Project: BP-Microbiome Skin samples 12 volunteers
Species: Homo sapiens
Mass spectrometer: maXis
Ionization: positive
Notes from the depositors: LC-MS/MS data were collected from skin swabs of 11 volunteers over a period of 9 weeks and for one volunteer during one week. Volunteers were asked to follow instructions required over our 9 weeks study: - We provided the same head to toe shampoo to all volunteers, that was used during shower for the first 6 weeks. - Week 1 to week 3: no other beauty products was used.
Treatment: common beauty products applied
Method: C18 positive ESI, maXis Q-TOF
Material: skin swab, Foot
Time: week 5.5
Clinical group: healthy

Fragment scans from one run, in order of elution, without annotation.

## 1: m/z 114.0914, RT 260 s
# Product m/z, INTENSITY
83.0386, 0.063
96.0807, 0.193
100.0274, 0.142
114.0929, 1.000

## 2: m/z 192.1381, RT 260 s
# Product m/z, INTENSITY
94.9209, 0.060
120.0525, 0.171
169.9651, 0.131
175.1301, 0.143
177.1076, 0.180
192.1402, 1.000

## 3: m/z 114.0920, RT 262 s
# Product m/z, INTENSITY
114.0918, 1.000

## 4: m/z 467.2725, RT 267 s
# Product m/z, INTENSITY
111.1189, 0.144
121.0392, 0.239
121.1009, 0.121
127.1132, 0.137
139.0539, 0.141
155.1020, 0.264
157.1214, 0.130
159.1111, 0.093
184.1051, 0.176
209.1527, 0.121
223.0881, 0.116
232.1513, 0.128
247.1327, 0.107
289.1388, 0.104
301.0874, 0.118
322.1825, 0.121
333.2119, 0.104
335.1780, 0.111
341.1072, 0.100
351.2116, 0.097
357.0099, 0.095
384.9912, 0.104
392.1348, 0.100
449.2647, 0.269
450.2709, 0.121
465.2456, 0.223
465.2889, 0.181
467.2725, 1.000

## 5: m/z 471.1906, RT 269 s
# Product m/z, INTENSITY
99.0475, 0.415
101.0598, 0.388
133.1082, 0.415
135.1157, 0.320
173.1362, 0.564
191.1053, 0.395
191.1465, 0.374
202.1061, 0.347
205.1300, 0.401
210.0477, 0.306
227.1205, 0.381
279.1665, 0.415
286.0709, 0.367
290.0995, 0.490
290.1537, 0.326
301.0943, 0.428
313.2075, 0.442
315.1667, 0.326
319.1033, 0.347
336.0665, 0.381
396.8688, 0.340
412.7266, 0.415
413.1184, 0.367
416.0814, 0.408
434.9227, 0.361
450.1105, 0.463
451.2584, 0.408
471.1917, 1.000

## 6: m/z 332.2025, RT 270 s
# Product m/z, INTENSITY
87.0495, 0.354
93.0629, 0.464
125.0262, 0.500
127.0729, 1.000
149.0607, 0.900
150.0633, 0.318
165.2041, 0.209
167.0746, 0.455
168.0680, 0.545
171.0968, 0.218
174.1369, 0.518
175.0957, 0.127
176.1152, 0.455
178.2268, 0.382
199.0963, 0.473
272.2580, 0.055
277.2236, 0.491
287.1951, 0.491
295.1529, 0.318
297.0976, 0.536
315.2833, 0.336
315.9825, 0.509

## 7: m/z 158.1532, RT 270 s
# Product m/z, INTENSITY
102.0894, 0.361
153.0171, 0.223
158.1521, 1.000

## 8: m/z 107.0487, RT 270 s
# Product m/z, INTENSITY
107.0494, 1.000
107.1606, 0.107

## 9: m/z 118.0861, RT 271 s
# Product m/z, INTENSITY
84.9753, 0.161
118.0849, 1.000

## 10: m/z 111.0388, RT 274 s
# Product m/z, INTENSITY
79.0179, 0.558
79.0744, 0.209
88.0217, 1.000
96.0066, 0.612
97.0281, 0.496
99.0126, 0.690
100.0373, 0.512
101.1239, 0.380
102.0375, 0.488
111.0372, 0.644

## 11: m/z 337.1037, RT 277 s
# Product m/z, INTENSITY
151.0954, 0.242
159.0788, 0.887
160.1713, 1.000
170.8553, 0.387
176.0865, 0.935
185.1345, 0.613
211.1703, 0.435
220.0318, 0.935
247.1993, 0.838
255.0622, 0.952
277.1446, 0.726
282.2111, 0.564
290.2050, 0.677
291.2287, 0.774
292.1929, 0.838
294.9792, 0.484
297.9296, 0.613
301.1776, 0.838
306.1277, 0.742
316.1420, 0.629

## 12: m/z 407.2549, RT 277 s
# Product m/z, INTENSITY
91.0527, 0.198
121.0398, 0.145
129.0911, 0.226
133.1039, 0.201
139.0517, 0.454
140.0545, 0.150
140.0780, 0.136
151.0417, 0.156
155.1022, 0.120
178.0864, 0.142
181.1267, 0.164
183.1679, 0.156
217.1456, 0.114
219.1363, 0.170
233.0764, 0.123
269.2099, 0.170
280.0080, 0.189
337.1066, 0.136
349.1884, 0.142
355.0711, 0.153
371.0663, 0.134
371.2496, 0.159
374.2169, 0.125
376.8828, 0.114
389.2403, 0.114
390.3227, 0.131
405.1956, 0.195
407.2566, 1.000

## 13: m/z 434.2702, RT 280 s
# Product m/z, INTENSITY
95.0837, 0.625
139.1220, 0.659
150.0952, 0.739
151.1100, 0.568
155.0725, 0.443
204.8912, 0.466
209.1616, 1.000
219.1039, 0.625
233.1249, 0.432
243.1249, 0.420
244.8669, 0.386
260.0903, 0.568
261.0948, 0.386
265.1416, 0.409
275.1657, 0.420
281.2134, 0.580
300.9188, 0.443
303.0157, 0.580
304.8976, 0.534
317.1784, 0.386
365.2304, 0.545
391.0928, 0.705
398.1576, 0.409
399.2413, 0.511
401.2098, 0.420
405.9262, 0.386
413.2484, 0.568
434.2727, 0.545

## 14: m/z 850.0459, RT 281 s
# Product m/z, INTENSITY
136.0743, 0.216
185.1102, 0.194
231.1441, 0.338
237.0814, 0.221
299.0562, 0.306
302.2584, 0.207
302.3275, 0.338
318.9335, 0.225
357.2509, 0.221
375.1456, 0.230
418.1935, 0.275
428.1551, 0.257
481.2647, 0.293
567.1376, 0.212
570.1478, 0.203
574.0372, 0.221
580.3271, 0.194
582.3210, 0.239
597.1948, 0.207
642.2462, 0.234
674.9659, 0.284
691.2333, 0.248
715.4100, 0.239
722.0772, 0.243
770.1818, 0.225
807.9951, 1.000
808.9987, 0.221
844.8828, 0.203

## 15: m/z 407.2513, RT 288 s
# Product m/z, INTENSITY
114.0912, 0.277
121.1031, 0.257
139.0506, 0.608
149.1297, 0.324
149.1467, 0.128
259.1516, 0.318
292.1145, 0.277
301.9678, 0.372
320.0062, 0.304
340.8688, 0.297
342.8389, 0.209
344.9549, 0.304
349.1954, 0.196
349.2511, 0.297
349.8347, 0.344
365.2871, 0.331
365.3365, 0.230
367.2465, 0.432
373.1751, 0.095
405.2589, 0.378
407.2566, 1.000

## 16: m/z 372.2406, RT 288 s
# Product m/z, INTENSITY
137.0569, 0.492
141.1009, 0.402
147.0661, 0.361
148.0731, 0.410
152.1307, 0.394
163.1588, 0.131
167.1066, 1.000
191.0669, 0.344
204.1007, 0.508
207.1022, 0.484
223.0348, 0.385
253.1986, 0.443
260.2023, 0.558
267.1586, 0.336
276.9987, 0.377
279.2165, 0.303
288.9193, 0.221
291.1775, 0.188
303.2023, 0.271
308.1900, 0.385
310.9707, 0.279
319.2207, 0.082
322.9717, 0.295
323.0753, 0.197
341.1294, 0.418
353.8805, 0.377
355.2100, 0.336
356.1879, 0.353

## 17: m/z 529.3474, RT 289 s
# Product m/z, INTENSITY
143.1082, 0.159
165.1277, 0.149
173.0737, 0.142
217.0782, 0.185
227.1358, 0.182
245.1376, 0.129
253.9522, 0.136
254.1645, 0.166
261.1461, 0.126
308.9340, 0.202
316.8599, 0.166
352.2335, 0.192
373.2061, 0.132
382.2739, 0.169
407.2249, 0.176
416.1794, 0.159
437.8552, 0.149
469.1955, 0.176
470.8246, 0.136
471.8950, 0.129
494.3394, 0.119
495.2901, 0.126
503.5488, 0.195
512.3076, 0.142
514.2758, 0.238
515.2003, 0.152
527.3065, 0.238
529.3474, 1.000

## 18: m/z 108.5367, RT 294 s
# Product m/z, INTENSITY
98.5116, 1.000
99.6837, 0.108
101.8308, 0.216

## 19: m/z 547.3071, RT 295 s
# Product m/z, INTENSITY
97.0849, 0.600
102.0656, 0.482
137.0918, 0.527
154.0616, 0.627
157.0940, 0.491
171.1026, 0.455
177.1140, 0.491
227.1269, 0.555
228.1315, 0.636
245.1395, 0.709
261.1396, 0.473
275.1193, 0.509
298.0049, 0.482
307.9876, 0.464
331.1867, 0.473
355.1157, 0.591
369.0392, 0.582
388.1926, 0.482
389.9846, 0.627
394.9784, 0.555
395.2313, 0.545
464.8348, 0.555
483.2418, 0.655
492.3874, 0.482
511.2880, 0.464
526.9894, 0.573
529.3032, 1.000
531.4987, 0.591

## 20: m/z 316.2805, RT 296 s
# Product m/z, INTENSITY
89.0604, 0.368
93.0572, 0.344
94.0590, 0.251
99.1129, 0.344
107.0722, 0.264
109.1038, 0.362
110.8488, 0.251
189.1483, 0.227
201.1211, 0.331
214.2143, 0.331
218.1073, 0.479
218.1631, 0.288
220.0257, 0.276
236.1180, 0.380
250.2420, 0.386
252.2600, 0.258
257.1394, 0.399
260.2324, 0.313
265.0799, 0.386
277.1112, 0.294
278.2441, 0.251
280.2630, 1.000
281.2593, 0.325
298.2749, 0.423
299.1781, 0.331
299.2484, 0.331
299.2932, 0.485
301.1911, 0.233

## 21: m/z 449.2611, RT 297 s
# Product m/z, INTENSITY
107.9648, 0.439
107.9792, 0.395
109.0603, 0.535
132.9846, 0.456
140.0662, 0.535
157.1215, 0.518
159.1113, 0.456
162.0131, 0.509
183.0925, 0.500
214.1154, 0.386
231.1561, 0.439
236.2463, 0.482
267.0970, 0.368
297.1373, 0.395
310.1510, 0.403
317.1747, 0.430
343.2919, 0.482
348.8464, 0.447
367.1818, 0.360
396.1369, 0.386
412.1860, 0.360
413.2533, 0.430
427.2955, 0.360
429.7110, 0.465
430.2716, 0.500
431.2422, 1.000
431.3197, 0.360
446.8357, 0.456

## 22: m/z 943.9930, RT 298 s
# Product m/z, INTENSITY
168.0346, 0.395
207.1052, 0.421
213.7753, 0.465
261.0433, 0.465
275.1624, 0.447
313.0215, 0.386
316.2812, 0.544
332.0014, 0.482
338.2766, 0.404
381.1980, 0.421
393.7351, 0.421
441.2812, 0.640
473.2216, 0.430
477.0479, 0.412
518.8300, 0.491
565.1271, 0.447
567.3362, 0.447
567.3741, 0.430
602.4235, 0.438
607.3420, 0.412
611.3265, 0.562
642.5582, 0.518
829.5306, 0.474
904.1614, 0.430
906.3805, 0.404
924.8110, 0.438
926.3109, 0.438
943.9933, 1.000

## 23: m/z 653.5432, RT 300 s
# Product m/z, INTENSITY
133.0901, 0.256
137.0221, 0.275
195.0668, 0.222
209.0840, 0.314
225.2136, 0.227
250.1398, 0.208
265.1385, 0.222
288.8487, 0.338
300.8810, 0.333
308.2148, 0.237
316.2870, 0.222
319.1820, 0.213
333.1835, 0.275
336.2603, 0.217
337.1001, 0.213
338.2669, 1.000
421.0195, 0.213
442.2716, 0.280
526.1141, 0.227
538.0455, 0.237
551.1603, 0.222
567.9048, 0.256
609.8286, 0.285
619.3253, 0.203
635.3427, 0.251
650.1750, 0.251
651.3616, 0.425
651.4022, 0.237

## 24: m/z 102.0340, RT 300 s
# Product m/z, INTENSITY
88.0224, 1.000
99.5251, 0.557
99.5985, 0.366

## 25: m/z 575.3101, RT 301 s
# Product m/z, INTENSITY
125.0970, 0.453
153.0960, 0.632
185.1129, 0.504
207.1425, 0.470
213.1147, 0.521
227.1264, 0.649
228.1347, 0.530
245.1376, 0.453
277.1445, 0.427
285.0266, 0.419
351.1697, 0.470
368.1884, 0.453
383.2230, 0.496
387.1979, 0.402
401.2125, 0.854
421.2765, 0.521
452.8654, 0.444
517.2420, 0.513
519.3601, 0.461
521.1194, 0.410
521.2782, 0.521
522.3344, 0.444
523.2908, 0.513
525.3164, 0.504
541.2845, 0.487
557.2969, 1.000
572.3212, 0.453
575.3038, 0.496

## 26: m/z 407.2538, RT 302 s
# Product m/z, INTENSITY
121.0402, 1.000
121.0966, 0.245
122.0435, 0.264
123.1176, 0.355
135.1182, 0.329
139.0423, 0.245
171.0839, 0.394
218.1368, 0.277
227.0519, 0.232
233.1946, 0.426
245.1188, 0.439
258.9085, 0.226
281.1466, 0.335
285.1574, 0.316
285.8964, 0.406
295.0815, 0.277
297.9809, 0.245
332.1535, 0.355
349.1993, 0.381
353.2676, 0.252
354.1986, 0.252
356.2143, 0.342
365.2265, 0.226
369.1692, 0.335
389.2355, 0.232
390.3971, 0.245
391.7298, 0.232
407.2494, 0.858

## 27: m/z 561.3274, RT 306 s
# Product m/z, INTENSITY
133.0877, 0.439
135.0812, 0.583
143.1057, 0.371
175.0985, 0.348
189.1182, 0.417
189.1647, 0.348
214.1183, 0.402
227.1269, 0.455
229.1595, 0.447
230.1386, 0.394
247.9342, 0.470
296.1718, 0.462
305.1718, 0.545
355.2105, 1.000
361.2483, 0.538
373.2313, 0.599
386.6628, 0.386
387.2335, 0.447
398.2169, 0.432
403.2270, 0.591
415.2320, 0.735
416.2481, 0.583
507.4862, 0.394
521.7227, 0.432
526.3052, 0.356
543.3243, 0.909
544.3126, 0.553
559.2538, 0.386

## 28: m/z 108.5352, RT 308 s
# Product m/z, INTENSITY
87.0050, 0.433
88.5285, 0.170
89.5056, 0.070
97.5143, 0.345
98.5131, 1.000

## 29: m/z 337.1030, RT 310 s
# Product m/z, INTENSITY
124.1122, 0.390
133.0923, 0.500
138.0431, 0.370
190.1147, 0.480
238.0341, 0.540
280.8933, 0.700
284.0775, 0.060
292.9476, 0.560
293.0531, 0.550
303.1990, 0.400
319.1889, 1.000
320.8604, 0.230
335.2220, 0.270
335.2547, 0.510
337.1001, 0.840

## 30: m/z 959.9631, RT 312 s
# Product m/z, INTENSITY
192.0683, 0.362
237.0534, 0.474
284.9523, 0.621
285.1101, 0.500
303.1537, 0.345
311.1282, 0.552
337.1169, 0.457
390.1178, 0.362
399.0619, 0.396
416.8319, 0.491
423.2161, 0.474
444.9002, 0.371
451.4865, 0.379
459.1941, 0.466
483.2632, 0.396
520.7646, 0.457
542.1887, 0.371
675.6931, 0.354
717.1964, 0.354
776.2443, 0.354
827.8527, 0.414
862.0424, 0.388
877.5436, 0.440
883.7025, 0.405
922.4414, 0.396
941.4789, 0.354
950.6690, 0.354
959.9634, 1.000

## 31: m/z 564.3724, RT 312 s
# Product m/z, INTENSITY
188.0724, 0.952
191.1410, 0.698
245.0252, 0.603
297.1028, 0.682
307.2238, 0.619
316.7816, 0.635
321.1307, 0.619
344.9436, 0.571
358.1638, 0.682
378.2186, 1.000
398.1451, 0.571
399.2327, 0.571
405.2370, 0.666
435.7025, 0.873
443.2957, 0.587
463.3184, 0.698
485.1661, 0.762
495.1832, 0.651
502.8257, 0.603
505.2491, 0.937
511.3624, 0.746
528.3178, 0.666
529.2934, 0.794
545.3270, 0.682
549.3173, 0.777
561.3049, 0.682
561.3373, 0.635
562.3441, 0.635

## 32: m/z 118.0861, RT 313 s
# Product m/z, INTENSITY
98.3938, 0.140
118.0858, 1.000

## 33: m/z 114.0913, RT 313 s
# Product m/z, INTENSITY
87.0903, 0.279
114.0917, 1.000

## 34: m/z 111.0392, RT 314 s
# Product m/z, INTENSITY
79.0180, 0.646
88.5248, 0.602
90.5204, 0.195
94.3813, 0.310
97.0347, 1.000
98.5130, 0.558
99.0111, 0.549
99.4100, 0.133
99.5290, 0.814
103.2904, 0.389
108.5368, 0.611

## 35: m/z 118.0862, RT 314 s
# Product m/z, INTENSITY
116.9694, 0.314
117.5032, 0.186
118.0860, 1.000
118.1095, 0.207
118.5334, 0.285

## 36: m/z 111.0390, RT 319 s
# Product m/z, INTENSITY
87.0014, 0.696
88.0241, 0.810
96.0056, 1.000
97.0281, 0.975
99.0120, 0.646
100.0374, 0.835
108.9399, 0.152

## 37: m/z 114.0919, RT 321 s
# Product m/z, INTENSITY
94.4933, 0.194
114.0899, 1.000

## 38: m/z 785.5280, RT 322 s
# Product m/z, INTENSITY
137.0896, 0.033
175.1539, 0.033
234.1885, 0.042
253.1419, 0.037
265.9386, 0.035
268.2640, 1.000
268.2993, 0.033
268.3114, 0.087
269.1316, 0.059
269.2690, 0.215
371.3280, 0.467
371.3705, 0.076
372.3293, 0.128
373.3214, 0.068
381.2914, 0.035
393.3090, 0.075
394.3094, 0.066
394.9077, 0.037
437.1996, 0.050
439.2000, 0.034
497.2743, 0.048
545.2490, 0.037
601.0680, 0.034
625.3457, 0.034
665.5374, 0.034
677.4265, 0.032
683.3066, 0.041
783.4175, 0.039

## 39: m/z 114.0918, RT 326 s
# Product m/z, INTENSITY
114.0922, 1.000

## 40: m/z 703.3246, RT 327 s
# Product m/z, INTENSITY
126.1000, 0.345
235.1446, 0.207
253.9933, 0.246
282.1642, 0.224
299.0800, 0.237
320.2233, 0.194
324.1708, 0.250
363.1583, 1.000
364.1588, 0.405
365.1277, 0.354
365.1559, 0.366
381.1608, 0.284
385.1242, 0.198
407.1044, 0.228
408.3167, 0.276
441.0931, 0.220
464.2051, 0.194
539.2539, 0.237
555.2557, 0.250
565.3397, 0.254
604.1371, 0.267
615.4030, 0.203
621.4589, 0.198
640.9315, 0.220
657.1171, 0.220
659.5756, 0.228
667.7388, 0.254
701.2252, 0.237

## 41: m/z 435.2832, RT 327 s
# Product m/z, INTENSITY
132.9915, 0.419
134.9981, 0.333
161.0782, 0.778
165.9256, 0.265
181.1368, 0.521
184.0756, 0.444
247.1586, 0.419
291.2726, 0.120
324.2450, 0.393
347.1740, 0.487
371.1963, 0.282
377.3304, 0.436
384.1846, 0.376
388.0126, 0.051
392.6825, 0.205
403.2590, 0.367
405.1894, 0.325
416.3212, 0.120
417.2689, 0.564
418.9904, 0.547
432.2781, 0.376
433.2342, 0.333
435.2780, 1.000

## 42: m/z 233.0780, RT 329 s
# Product m/z, INTENSITY
125.0308, 0.387
148.0055, 0.292
157.0169, 0.431
181.1743, 0.350
211.9915, 0.270
216.9962, 0.343
233.0764, 1.000

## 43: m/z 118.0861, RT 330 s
# Product m/z, INTENSITY
84.3901, 0.165
118.0862, 1.000

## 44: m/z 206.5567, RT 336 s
# Product m/z, INTENSITY
105.0339, 1.000
160.9877, 0.213
161.9904, 0.271
179.0080, 0.281
189.1647, 0.172
195.0453, 0.706
197.0093, 0.244
198.0107, 0.213
204.0553, 0.285
204.0809, 0.375

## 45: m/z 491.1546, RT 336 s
# Product m/z, INTENSITY
105.0312, 0.308
115.0573, 0.349
122.0435, 0.320
123.1154, 0.355
149.0581, 0.488
174.0741, 0.384
197.0067, 0.203
245.1375, 0.244
274.1739, 0.227
275.2052, 0.215
311.2268, 0.233
316.1631, 0.343
317.9932, 0.273
334.0980, 1.000
335.0994, 0.273
336.0888, 0.180
353.1780, 0.250
363.2613, 0.314
371.0776, 0.297
390.0829, 0.215
391.0415, 0.279
425.0630, 0.308
425.3049, 0.390
433.1589, 0.297
450.7482, 0.314
475.1133, 0.203
475.1566, 0.337
489.3530, 0.203

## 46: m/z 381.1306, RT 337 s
# Product m/z, INTENSITY
125.0930, 0.064
184.0756, 0.083
195.9561, 0.056
199.0936, 0.033
219.1450, 0.064
236.9282, 0.031
245.0690, 0.058
253.1449, 0.061
262.0849, 0.072
263.2125, 0.062
270.2316, 0.073
275.1491, 0.089
278.1514, 0.051
291.1878, 0.067
292.1859, 0.073
311.1303, 0.076
323.8263, 0.028
341.1149, 0.070
343.2661, 0.086
344.2539, 0.056
347.2258, 0.069
362.2692, 0.104
365.2835, 0.062
365.8650, 0.076
367.2428, 0.048
379.2055, 0.064
381.1314, 1.000

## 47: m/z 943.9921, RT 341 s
# Product m/z, INTENSITY
173.0765, 0.231
255.2276, 0.167
273.1515, 0.136
279.1971, 0.281
360.1804, 0.271
418.8892, 0.222
439.3419, 0.158
493.1561, 0.177
539.3331, 0.253
565.2979, 0.140
595.2487, 0.226
633.3453, 0.167
651.0678, 0.195
663.4009, 0.262
667.3185, 0.199
705.6445, 0.217
712.3086, 0.199
718.0289, 0.140
740.4246, 0.226
765.1920, 0.172
780.3502, 0.217
809.8959, 0.163
847.6824, 0.145
867.2178, 0.172
913.1631, 0.140
922.3531, 0.154
929.3275, 0.145
943.9940, 1.000

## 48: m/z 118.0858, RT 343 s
# Product m/z, INTENSITY
118.0864, 1.000

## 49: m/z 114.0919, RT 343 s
# Product m/z, INTENSITY
80.0338, 0.274
114.0916, 1.000

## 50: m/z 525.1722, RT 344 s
# Product m/z, INTENSITY
149.0934, 0.329
161.0859, 0.150
177.0479, 0.218
205.1189, 0.196
245.1563, 0.171
245.2185, 0.157
249.1534, 0.157
275.9973, 0.175
295.1908, 0.193
299.1352, 0.154
299.9196, 0.157
320.1878, 0.136
381.3261, 0.157
390.2401, 0.186
393.0924, 0.221
403.1833, 0.168
419.2509, 0.154
427.2587, 0.143
441.2896, 0.168
453.3392, 0.146
455.3562, 0.146
461.3272, 0.150
473.3730, 0.136
486.1700, 0.146
506.2289, 0.182
508.0061, 0.193
508.4991, 0.200
525.1711, 1.000

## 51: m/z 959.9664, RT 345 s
# Product m/z, INTENSITY
127.0842, 0.387
233.1157, 0.387
240.9968, 0.416
305.0954, 0.352
319.1534, 0.345
339.2559, 0.458
383.2227, 0.430
396.2319, 0.296
452.9370, 0.303
457.1819, 0.310
514.1854, 0.296
565.1411, 0.444
565.2214, 0.359
648.3812, 0.401
657.4177, 0.331
658.3661, 0.338
702.2204, 0.416
764.4651, 0.324
826.1270, 0.437
849.2852, 0.317
869.5245, 0.345
889.7651, 0.563
895.0801, 0.324
900.7690, 0.310
913.6243, 0.303
929.2957, 0.296
957.4058, 0.317
959.9630, 1.000
